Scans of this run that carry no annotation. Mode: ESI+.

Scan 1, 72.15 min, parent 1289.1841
m (4 to 15%) at m/z 1254.466 1218.544 1216.160 1019.423.
s (15 to 50%) at m/z 1272.890 1271.656 1232.290 1202.389 1118.365.
vs (over 50%) at m/z 1272.266.

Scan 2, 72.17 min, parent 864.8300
s (15 to 50%) at m/z 864.842 846.768 564.585 551.615 537.566.
vs (over 50%) at m/z 847.848 591.559 577.532 565.557 563.545.

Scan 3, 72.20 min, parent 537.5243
m (4 to 15%) at m/z 521.043 297.236 281.998 263.276 225.191 155.106 141.148.
s (15 to 50%) at m/z 504.106 281.163.
vs (over 50%) at m/z 519.966.

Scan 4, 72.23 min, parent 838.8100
s (15 to 50%) at m/z 820.972 653.600 564.597 551.644 539.583 538.580 537.566.
vs (over 50%) at m/z 821.868 779.683 565.603.

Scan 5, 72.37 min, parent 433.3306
s (15 to 50%) at m/z 322.900 320.878 307.169 293.142 148.986 85.107.
vs (over 50%) at m/z 289.060 275.055 141.020 127.048.

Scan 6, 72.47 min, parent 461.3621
m (4 to 15%) at m/z 148.930.
s (15 to 50%) at m/z 443.303 321.174 307.135 99.087 85.071.
vs (over 50%) at m/z 303.090 289.069 155.056 141.003.

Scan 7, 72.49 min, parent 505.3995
m (4 to 15%) at m/z 488.474 469.532 459.722 447.345 445.449 417.154 283.091 282.151 281.118.
vs (over 50%) at m/z 487.465.

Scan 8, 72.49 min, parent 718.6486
m (4 to 15%) at m/z 100.112.
vs (over 50%) at m/z 184.073.

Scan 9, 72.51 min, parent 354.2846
s (15 to 50%) at m/z 337.289.
vs (over 50%) at m/z 175.101 103.092.

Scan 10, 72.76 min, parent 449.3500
s (15 to 50%) at m/z 309.120 308.119 289.095 99.068 85.087.
vs (over 50%) at m/z 431.339 291.102 290.131 142.078 141.056.

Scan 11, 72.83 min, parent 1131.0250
m (4 to 15%) at m/z 1114.150 1113.129 829.764 601.668 551.605.
s (15 to 50%) at m/z 603.538 575.529.
vs (over 50%) at m/z 857.811 831.838 577.566.

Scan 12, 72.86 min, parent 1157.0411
m (4 to 15%) at m/z 1140.055 1139.123 859.907.
s (15 to 50%) at m/z 855.770 601.544 575.630.
vs (over 50%) at m/z 883.839 857.835 603.588 577.641.

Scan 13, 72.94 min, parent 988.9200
m (4 to 15%) at m/z 715.660 690.643 686.676.
s (15 to 50%) at m/z 687.707 605.580 604.577 603.598.
vs (over 50%) at m/z 971.946 689.667 688.709.

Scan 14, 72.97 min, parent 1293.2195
m (4 to 15%) at m/z 1239.004.
s (15 to 50%) at m/z 1277.363 1250.854 1248.424 1234.333 1230.938 1059.607 1040.887.
vs (over 50%) at m/z 1276.376 1041.986.

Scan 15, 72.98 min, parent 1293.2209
s (15 to 50%) at m/z 1274.508 1257.457 1250.485 1233.400 1231.226 1081.920 1040.396 1012.956 781.974.
vs (over 50%) at m/z 1275.435.

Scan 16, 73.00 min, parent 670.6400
m (4 to 15%) at m/z 607.618 523.596 482.467 425.212 414.438 371.365 369.305.
s (15 to 50%) at m/z 653.565 612.476.
vs (over 50%) at m/z 652.629.

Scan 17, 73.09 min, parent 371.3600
m (4 to 15%) at m/z 310.997 268.950.
s (15 to 50%) at m/z 371.359 116.968.
vs (over 50%) at m/z 195.036.

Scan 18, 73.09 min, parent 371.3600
s (15 to 50%) at m/z 353.117 259.201 258.245 245.234 244.225 234.246 204.182 195.039 162.100.
vs (over 50%) at m/z 329.007.

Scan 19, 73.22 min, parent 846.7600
m (4 to 15%) at m/z 828.759 811.832 577.536 551.482.
s (15 to 50%) at m/z 601.564 547.534.
vs (over 50%) at m/z 829.806 575.559 573.553 549.568.

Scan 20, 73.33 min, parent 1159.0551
s (15 to 50%) at m/z 1142.117 1141.261 579.582 575.490.
vs (over 50%) at m/z 885.920 859.848 857.902 605.662 603.593 577.560.

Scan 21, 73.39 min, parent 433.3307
s (15 to 50%) at m/z 322.885 320.880 307.150 293.103 148.950 85.095.
vs (over 50%) at m/z 289.039 275.035 141.028 127.025.

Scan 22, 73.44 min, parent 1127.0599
m (4 to 15%) at m/z 1108.291 1082.279 1067.206 1028.352 891.905 749.803 415.408 327.335.
vs (over 50%) at m/z 1110.120 1109.107.

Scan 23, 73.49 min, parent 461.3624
m (4 to 15%) at m/z 149.022.
s (15 to 50%) at m/z 443.326 321.198 307.120 99.071 85.107.
vs (over 50%) at m/z 303.077 289.072 155.080 141.079.

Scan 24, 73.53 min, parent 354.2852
m (4 to 15%) at m/z 336.384.
s (15 to 50%) at m/z 337.232.
vs (over 50%) at m/z 175.074 103.065.

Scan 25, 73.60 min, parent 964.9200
s (15 to 50%) at m/z 947.905 663.672 606.615 577.624.
vs (over 50%) at m/z 691.690 690.727 665.710 664.691 579.566 578.550.

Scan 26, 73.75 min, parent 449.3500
s (15 to 50%) at m/z 309.165 308.189 289.118 143.151 99.108.
vs (over 50%) at m/z 431.392 291.143 290.172 142.090 141.086.

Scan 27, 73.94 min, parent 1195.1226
m (4 to 15%) at m/z 1177.338 1023.113 953.739 619.857 491.528 327.141.
s (15 to 50%) at m/z 1178.190.
vs (over 50%) at m/z 1179.180.

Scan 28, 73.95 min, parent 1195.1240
m (4 to 15%) at m/z 1177.304 1022.216 953.978.
vs (over 50%) at m/z 1178.146.

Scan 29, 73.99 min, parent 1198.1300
m (4 to 15%) at m/z 1172.770 1168.200 1163.319 1162.156 1141.500 739.041 356.141.
s (15 to 50%) at m/z 1179.448.
vs (over 50%) at m/z 1181.200 1180.368.

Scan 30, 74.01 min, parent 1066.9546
m (4 to 15%) at m/z 1039.248 1031.971 1031.106 1008.315 1007.012 653.710.
s (15 to 50%) at m/z 1048.241 745.823.
vs (over 50%) at m/z 1050.118 1049.135.

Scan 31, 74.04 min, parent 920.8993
m (4 to 15%) at m/z 767.156 747.685 651.634 389.139 374.996 283.740 278.797 191.073 189.921.
vs (over 50%) at m/z 184.074.

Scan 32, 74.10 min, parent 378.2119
m (4 to 15%) at m/z 359.375 336.322 248.179.
s (15 to 50%) at m/z 318.295 315.008 115.031 98.958 97.085.
vs (over 50%) at m/z 361.235 360.264.

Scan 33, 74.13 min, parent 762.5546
m (4 to 15%) at m/z 607.392 551.329 495.266.
vs (over 50%) at m/z 184.073 100.112.

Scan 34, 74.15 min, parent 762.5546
m (4 to 15%) at m/z 745.786 744.576 727.897 607.480.
s (15 to 50%) at m/z 184.003.
vs (over 50%) at m/z 663.488.

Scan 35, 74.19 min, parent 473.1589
m (4 to 15%) at m/z 417.220 361.158.
s (15 to 50%) at m/z 237.083 116.968.
vs (over 50%) at m/z 195.036.

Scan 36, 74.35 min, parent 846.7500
m (4 to 15%) at m/z 828.847 811.884 577.474 551.671.
s (15 to 50%) at m/z 601.612 547.502.
vs (over 50%) at m/z 829.805 575.557 573.542 549.571.

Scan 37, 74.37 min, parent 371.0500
m (4 to 15%) at m/z 352.246 295.023 147.023.
s (15 to 50%) at m/z 355.050 353.182 241.125 194.991 129.016.
vs (over 50%) at m/z 328.986 259.128.

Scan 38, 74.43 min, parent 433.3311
s (15 to 50%) at m/z 322.918 320.934 307.221 293.152 149.022 85.113.
vs (over 50%) at m/z 289.165 275.096 141.087 127.049.

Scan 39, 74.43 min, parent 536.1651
m (4 to 15%) at m/z 223.064 221.085 167.056 100.112.
s (15 to 50%) at m/z 415.037 359.029 344.977.
vs (over 50%) at m/z 299.062 281.052 149.045.

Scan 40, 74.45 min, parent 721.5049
m (4 to 15%) at m/z 599.499 583.769 416.419 318.895 239.842 219.788 185.077 168.878 100.112.
vs (over 50%) at m/z 184.073.

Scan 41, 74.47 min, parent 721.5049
m (4 to 15%) at m/z 686.811 663.630.
s (15 to 50%) at m/z 704.740 702.986 685.470 676.743 661.646 591.346 184.000.
vs (over 50%) at m/z 703.708.

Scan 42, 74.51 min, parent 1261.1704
m (4 to 15%) at m/z 1232.071 1226.571 1218.292 1217.532 1216.378 1204.496 1202.295 1067.431.
s (15 to 50%) at m/z 1245.178.
vs (over 50%) at m/z 1244.339.

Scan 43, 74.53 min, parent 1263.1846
m (4 to 15%) at m/z 1246.447 1245.677 1011.116 824.872 781.826 749.868 551.453 407.674 353.419.
vs (over 50%) at m/z 1247.323.

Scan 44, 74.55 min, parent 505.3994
m (4 to 15%) at m/z 497.313 469.512 463.463 460.381 447.342 443.464 429.414 151.141.
s (15 to 50%) at m/z 488.488.
vs (over 50%) at m/z 487.464.

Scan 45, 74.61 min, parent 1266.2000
m (4 to 15%) at m/z 1250.148 1247.331 1092.614 1013.832 820.628 547.787 546.604 285.303.
s (15 to 50%) at m/z 1248.435.
vs (over 50%) at m/z 1249.312.

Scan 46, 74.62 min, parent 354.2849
m (4 to 15%) at m/z 336.335.
s (15 to 50%) at m/z 337.243.
vs (over 50%) at m/z 175.011 103.098.

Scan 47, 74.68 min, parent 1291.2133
m (4 to 15%) at m/z 1255.662 1248.549 1216.367 1175.223 1091.306 754.793.
s (15 to 50%) at m/z 1274.278 1247.469 1231.330.
vs (over 50%) at m/z 1273.394.

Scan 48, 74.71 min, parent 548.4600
m (4 to 15%) at m/z 513.474 512.540 490.458 475.532 448.493 306.283.
s (15 to 50%) at m/z 488.590 449.382.
vs (over 50%) at m/z 531.460 530.438.

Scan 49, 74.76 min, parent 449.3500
s (15 to 50%) at m/z 309.153 308.146 289.188 99.071 85.107.
vs (over 50%) at m/z 431.317 291.097 290.114 142.104 141.043.

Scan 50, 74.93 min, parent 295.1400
m (4 to 15%) at m/z 259.129 253.136 249.205 235.164 221.106 149.163 137.091 123.051.
s (15 to 50%) at m/z 237.161.
vs (over 50%) at m/z 277.165.

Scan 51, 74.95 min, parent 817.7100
m (4 to 15%) at m/z 800.645 782.776 757.692 186.048 184.963.
vs (over 50%) at m/z 799.630 184.021.

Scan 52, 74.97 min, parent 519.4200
m (4 to 15%) at m/z 503.324 500.590 483.569 474.406 461.471 420.378 419.198.
s (15 to 50%) at m/z 502.456 459.404.
vs (over 50%) at m/z 501.502.

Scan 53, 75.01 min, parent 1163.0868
m (4 to 15%) at m/z 1145.236 918.061.
vs (over 50%) at m/z 889.874 861.869.

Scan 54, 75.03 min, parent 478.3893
m (4 to 15%) at m/z 461.453.
s (15 to 50%) at m/z 460.418.
vs (over 50%) at m/z 433.328.

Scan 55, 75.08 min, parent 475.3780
m (4 to 15%) at m/z 458.362 335.250 169.152.
s (15 to 50%) at m/z 317.157 307.213 303.184 289.113 141.095.
vs (over 50%) at m/z 457.395 419.236.

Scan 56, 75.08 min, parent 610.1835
m (4 to 15%) at m/z 415.037 400.985 281.051 239.095 100.112.
s (15 to 50%) at m/z 299.062 285.010 221.084 149.045.
vs (over 50%) at m/z 355.070.

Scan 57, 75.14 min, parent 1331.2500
m (4 to 15%) at m/z 1315.105 1312.466 1232.292 1158.288 1028.183 668.001 545.700 495.464 339.382.
vs (over 50%) at m/z 1314.232.

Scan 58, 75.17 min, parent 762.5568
m (4 to 15%) at m/z 607.392 495.266.
s (15 to 50%) at m/z 551.329.
vs (over 50%) at m/z 184.073 100.112.

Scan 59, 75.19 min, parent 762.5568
m (4 to 15%) at m/z 745.819 744.728 664.224 607.396.
s (15 to 50%) at m/z 184.004.
vs (over 50%) at m/z 663.491.

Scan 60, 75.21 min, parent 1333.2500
m (4 to 15%) at m/z 1315.413 1314.485.
vs (over 50%) at m/z 1316.287.

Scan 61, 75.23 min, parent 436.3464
m (4 to 15%) at m/z 419.284 417.374 324.964 322.964.
s (15 to 50%) at m/z 418.386.
vs (over 50%) at m/z 391.266 100.090.

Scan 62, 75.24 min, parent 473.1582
m (4 to 15%) at m/z 417.218 361.159 103.075.
s (15 to 50%) at m/z 237.083 116.968.
vs (over 50%) at m/z 195.036.

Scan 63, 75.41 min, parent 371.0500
m (4 to 15%) at m/z 371.056 353.044 329.008 310.997 268.950 116.968.
vs (over 50%) at m/z 195.036.

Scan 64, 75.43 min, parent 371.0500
m (4 to 15%) at m/z 311.112 295.025 146.976.
s (15 to 50%) at m/z 355.116 353.220 241.144 195.025 128.971.
vs (over 50%) at m/z 329.044 259.188.

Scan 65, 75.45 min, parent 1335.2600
s (15 to 50%) at m/z 1316.623 1299.230 1282.284 1277.586 1275.785 1273.584 1231.376 353.431.
vs (over 50%) at m/z 1318.575 1317.495.

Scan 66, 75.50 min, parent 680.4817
m (4 to 15%) at m/z 661.914 645.662 635.583 617.641 608.552 604.777 568.376.
s (15 to 50%) at m/z 663.489 624.266.
vs (over 50%) at m/z 662.533.

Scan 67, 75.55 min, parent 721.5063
m (4 to 15%) at m/z 600.426 223.741 185.077 177.068 123.081 109.865.
s (15 to 50%) at m/z 100.112.
vs (over 50%) at m/z 184.073.

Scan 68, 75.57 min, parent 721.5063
m (4 to 15%) at m/z 685.503 663.583 627.502 423.393.
s (15 to 50%) at m/z 704.704 702.813 623.227 184.038.
vs (over 50%) at m/z 703.619 661.426.

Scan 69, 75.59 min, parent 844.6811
m (4 to 15%) at m/z 826.018 659.641 599.447 547.506 545.541.
s (15 to 50%) at m/z 827.782 826.848 573.552.
vs (over 50%) at m/z 183.985.

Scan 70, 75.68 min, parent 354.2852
m (4 to 15%) at m/z 336.387.
s (15 to 50%) at m/z 337.210.
vs (over 50%) at m/z 175.042 103.053.

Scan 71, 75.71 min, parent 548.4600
m (4 to 15%) at m/z 306.144 109.101 101.116.
vs (over 50%) at m/z 100.112.

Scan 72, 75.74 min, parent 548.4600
m (4 to 15%) at m/z 512.555 490.363 475.432 306.157 305.172.
s (15 to 50%) at m/z 531.306 488.340 449.311 448.394.
vs (over 50%) at m/z 530.377.

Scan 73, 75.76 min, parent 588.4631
m (4 to 15%) at m/z 552.452 530.470 528.517 527.906 489.560 458.265.
s (15 to 50%) at m/z 553.402 142.064.
vs (over 50%) at m/z 571.553 570.461.

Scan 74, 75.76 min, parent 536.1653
m (4 to 15%) at m/z 223.064 221.084 167.055 100.112.
s (15 to 50%) at m/z 415.037 359.029 344.976.
vs (over 50%) at m/z 299.062 281.051 149.045.

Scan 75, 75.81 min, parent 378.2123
m (4 to 15%) at m/z 342.225 333.183 279.260 248.152 109.087 99.097.
s (15 to 50%) at m/z 361.207 359.387 97.132.
vs (over 50%) at m/z 360.256.

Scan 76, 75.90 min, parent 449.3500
s (15 to 50%) at m/z 309.184 308.163 99.054 85.096.
vs (over 50%) at m/z 431.370 291.148 290.173 289.167 142.073 141.036.

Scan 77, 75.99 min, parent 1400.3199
s (15 to 50%) at m/z 1382.414 1342.466 1340.754 1227.405 1213.329 978.337 747.636 694.875 433.447.
vs (over 50%) at m/z 1383.516.

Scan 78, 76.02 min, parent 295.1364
m (4 to 15%) at m/z 267.206 259.259 253.234 235.168 221.127 149.185 137.073 123.087.
vs (over 50%) at m/z 277.195 237.093.

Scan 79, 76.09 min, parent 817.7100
m (4 to 15%) at m/z 800.700 798.919 757.495 186.044 185.024.
s (15 to 50%) at m/z 799.764.
vs (over 50%) at m/z 183.962.

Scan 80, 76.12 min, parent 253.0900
m (4 to 15%) at m/z 235.167 195.035 150.973 126.937 116.968 100.112.
s (15 to 50%) at m/z 211.031 132.963 108.927.
vs (over 50%) at m/z 168.984.

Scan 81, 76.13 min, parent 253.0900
m (4 to 15%) at m/z 217.209 207.181 193.007 168.981.
s (15 to 50%) at m/z 235.187 195.072.
vs (over 50%) at m/z 211.011.

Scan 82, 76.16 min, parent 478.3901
m (4 to 15%) at m/z 461.389.
s (15 to 50%) at m/z 460.377.
vs (over 50%) at m/z 433.351.

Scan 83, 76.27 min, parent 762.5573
m (4 to 15%) at m/z 607.391 495.266.
s (15 to 50%) at m/z 551.328.
vs (over 50%) at m/z 184.073 100.112.

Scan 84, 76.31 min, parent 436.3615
m (4 to 15%) at m/z 419.314 417.373 390.382 324.920 323.022.
s (15 to 50%) at m/z 418.280.
vs (over 50%) at m/z 391.257 100.056.

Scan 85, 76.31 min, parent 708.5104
m (4 to 15%) at m/z 607.391 184.073 100.112.
s (15 to 50%) at m/z 551.328 439.203.
vs (over 50%) at m/z 495.266.

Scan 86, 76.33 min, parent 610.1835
m (4 to 15%) at m/z 415.037 400.985 239.095 100.112.
s (15 to 50%) at m/z 299.062 285.010 281.051 221.084 149.045.
vs (over 50%) at m/z 355.070.

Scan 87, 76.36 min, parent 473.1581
m (4 to 15%) at m/z 417.220 361.158 103.076 100.112.
s (15 to 50%) at m/z 237.083 116.968.
vs (over 50%) at m/z 195.036.

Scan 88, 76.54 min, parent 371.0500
m (4 to 15%) at m/z 371.055 329.008 310.997 268.950 116.968.
vs (over 50%) at m/z 195.036.

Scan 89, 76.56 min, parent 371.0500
m (4 to 15%) at m/z 295.067.
s (15 to 50%) at m/z 355.085 353.221 352.336 241.122 194.991 146.988 129.001.
vs (over 50%) at m/z 328.968 259.176.

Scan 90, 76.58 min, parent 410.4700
m (4 to 15%) at m/z 375.373 374.282 369.203 365.316 311.189 164.073.
s (15 to 50%) at m/z 350.338 217.006.
vs (over 50%) at m/z 393.323 392.325.

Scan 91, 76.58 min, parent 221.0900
m (4 to 15%) at m/z 132.999 116.968 104.968 102.953.
s (15 to 50%) at m/z 179.041.
vs (over 50%) at m/z 221.088 161.031 118.984.

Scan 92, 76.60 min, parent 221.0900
m (4 to 15%) at m/z 193.069 175.180 123.063.
s (15 to 50%) at m/z 204.027 179.141 177.210 165.059 163.153.
vs (over 50%) at m/z 203.143 161.038.

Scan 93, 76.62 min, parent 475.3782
m (4 to 15%) at m/z 363.199 317.243 307.276 169.220 155.103 141.103.
s (15 to 50%) at m/z 303.222 289.094.
vs (over 50%) at m/z 457.319 419.225.

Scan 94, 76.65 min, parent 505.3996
m (4 to 15%) at m/z 461.492 446.796 432.175 405.359 323.228.
s (15 to 50%) at m/z 497.065 488.303 447.454 445.480.
vs (over 50%) at m/z 487.440.

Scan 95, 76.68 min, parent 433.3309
s (15 to 50%) at m/z 415.349 322.910 307.159 293.153 148.932.
vs (over 50%) at m/z 320.916 289.070 275.100 141.056 127.081.

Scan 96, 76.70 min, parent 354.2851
m (4 to 15%) at m/z 336.399.
s (15 to 50%) at m/z 337.223.
vs (over 50%) at m/z 175.045 103.074.

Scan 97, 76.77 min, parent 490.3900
m (4 to 15%) at m/z 471.453 454.374 432.394 431.097 430.238.
s (15 to 50%) at m/z 473.370 455.208 445.263.
vs (over 50%) at m/z 472.384 391.228.

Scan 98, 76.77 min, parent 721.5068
m (4 to 15%) at m/z 697.662 633.911 616.938 574.459 573.532 284.219 181.087.
s (15 to 50%) at m/z 185.076 100.112.
vs (over 50%) at m/z 184.073.

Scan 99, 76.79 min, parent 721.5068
m (4 to 15%) at m/z 676.861 465.424 425.385.
s (15 to 50%) at m/z 704.669 702.824 591.501 531.532 184.061.
vs (over 50%) at m/z 703.627 661.578.

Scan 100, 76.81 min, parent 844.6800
m (4 to 15%) at m/z 599.571 573.555 547.456.
s (15 to 50%) at m/z 827.822 826.808.
vs (over 50%) at m/z 184.002.

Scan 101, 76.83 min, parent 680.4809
m (4 to 15%) at m/z 645.536 635.646 627.007 623.465 622.512 620.540.
s (15 to 50%) at m/z 663.481 624.411.
vs (over 50%) at m/z 662.477.

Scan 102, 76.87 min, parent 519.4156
m (4 to 15%) at m/z 503.287 500.810 483.515 474.328 459.437 420.388 389.337.
s (15 to 50%) at m/z 502.395 461.389.
vs (over 50%) at m/z 501.490.

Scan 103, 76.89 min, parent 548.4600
m (4 to 15%) at m/z 513.401 512.444 418.303 305.094.
s (15 to 50%) at m/z 531.377 488.512 475.500 449.386 448.374.
vs (over 50%) at m/z 530.493.

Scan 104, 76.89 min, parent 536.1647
m (4 to 15%) at m/z 359.028 223.064 221.084 167.055 100.112.
s (15 to 50%) at m/z 415.037 344.976.
vs (over 50%) at m/z 299.062 281.051 149.045.

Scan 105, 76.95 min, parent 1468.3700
s (15 to 50%) at m/z 1432.511 1429.611 1424.603 1408.394 1358.576 1298.297 1187.641 908.567 733.658.
vs (over 50%) at m/z 1450.868.

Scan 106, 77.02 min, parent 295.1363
m (4 to 15%) at m/z 278.170 259.226 253.092 249.124 235.118 165.116 149.030 123.113.
vs (over 50%) at m/z 277.121 237.025.

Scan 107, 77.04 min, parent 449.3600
s (15 to 50%) at m/z 309.209 308.140 288.979 99.050 85.068.
vs (over 50%) at m/z 431.333 291.078 290.089 142.082 141.047.

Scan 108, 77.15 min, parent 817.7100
m (4 to 15%) at m/z 800.884 799.021 781.799 186.003.
s (15 to 50%) at m/z 799.812 184.939.
vs (over 50%) at m/z 183.995.

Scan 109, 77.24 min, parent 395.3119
m (4 to 15%) at m/z 378.371 349.212 337.212 137.029 123.141 109.134 95.090.
s (15 to 50%) at m/z 359.322 335.162.
vs (over 50%) at m/z 377.273.

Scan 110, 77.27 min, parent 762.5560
m (4 to 15%) at m/z 607.391 495.266.
s (15 to 50%) at m/z 551.328.
vs (over 50%) at m/z 184.073 100.112.

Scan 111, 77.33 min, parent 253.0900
m (4 to 15%) at m/z 236.205 217.098 207.194 193.084 168.905.
s (15 to 50%) at m/z 194.983.
vs (over 50%) at m/z 235.122 211.005.

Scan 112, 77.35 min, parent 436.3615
m (4 to 15%) at m/z 419.419 417.480 401.235 324.958 322.955.
s (15 to 50%) at m/z 418.396.
vs (over 50%) at m/z 391.259 100.094.

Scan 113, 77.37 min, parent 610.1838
m (4 to 15%) at m/z 418.995 415.037 400.985 281.051 239.095.
s (15 to 50%) at m/z 299.062 285.010 221.084 149.045.
vs (over 50%) at m/z 355.070.

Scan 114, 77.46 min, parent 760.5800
m (4 to 15%) at m/z 743.679 619.726 504.142 431.172 429.167 283.051.
s (15 to 50%) at m/z 742.723 505.155 281.018.
vs (over 50%) at m/z 183.990.

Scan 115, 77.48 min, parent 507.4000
m (4 to 15%) at m/z 490.287 471.497 461.430 450.173 449.379 448.313 447.252.
vs (over 50%) at m/z 489.386 462.379.

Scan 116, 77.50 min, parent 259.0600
m (4 to 15%) at m/z 227.251 214.150 203.203 157.036.
s (15 to 50%) at m/z 242.165 231.269 217.211 199.145 175.121.
vs (over 50%) at m/z 241.230.

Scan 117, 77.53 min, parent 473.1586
m (4 to 15%) at m/z 417.220 361.157 103.075 100.112.
s (15 to 50%) at m/z 237.083 116.968.
vs (over 50%) at m/z 195.036.

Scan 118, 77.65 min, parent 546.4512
m (4 to 15%) at m/z 528.540 448.363 446.331.
s (15 to 50%) at m/z 529.396.
vs (over 50%) at m/z 447.428.

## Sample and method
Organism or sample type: Mus musculus
MS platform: LTQ Orbitrap Velos
Study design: Mouse lungs were collected after infection with wild-type H7N9 influenza virus, mutant H7N9 viruses or mock inoculum. Lipidomics was measured at 1, 2, 4 and 7 days post infection to follow the host lipid response over time.
Preparation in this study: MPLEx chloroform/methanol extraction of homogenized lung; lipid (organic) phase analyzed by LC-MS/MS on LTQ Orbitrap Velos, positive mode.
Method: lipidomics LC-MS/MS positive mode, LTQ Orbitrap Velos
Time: 2 days
Material: lung
Study: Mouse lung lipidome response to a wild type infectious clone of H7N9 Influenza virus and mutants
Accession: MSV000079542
